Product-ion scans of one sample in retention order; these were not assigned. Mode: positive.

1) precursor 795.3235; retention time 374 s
[164.1069,56]
[172.0389,225]
[190.0498,999]
[281.0919,47]
[335.1385,109]
[353.1488,655]
[409.1620,969]
[409.2108,119]

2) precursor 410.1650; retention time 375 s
[164.1070,59]
[172.0391,263]
[173.0428,65]
[190.0499,999]
[191.0533,260]
[335.1385,109]
[336.1419,67]
[353.1489,370]
[354.1523,329]
[410.1655,191]

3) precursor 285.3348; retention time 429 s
[60.0809,176]
[92.9613,57]
[99.0440,107]
[116.9722,107]
[155.9622,59]
[210.8836,106]
[228.8944,92]
[233.8996,77]
[261.8951,143]
[285.3342,999]

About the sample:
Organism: Homo sapiens
MS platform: Q Exactive
This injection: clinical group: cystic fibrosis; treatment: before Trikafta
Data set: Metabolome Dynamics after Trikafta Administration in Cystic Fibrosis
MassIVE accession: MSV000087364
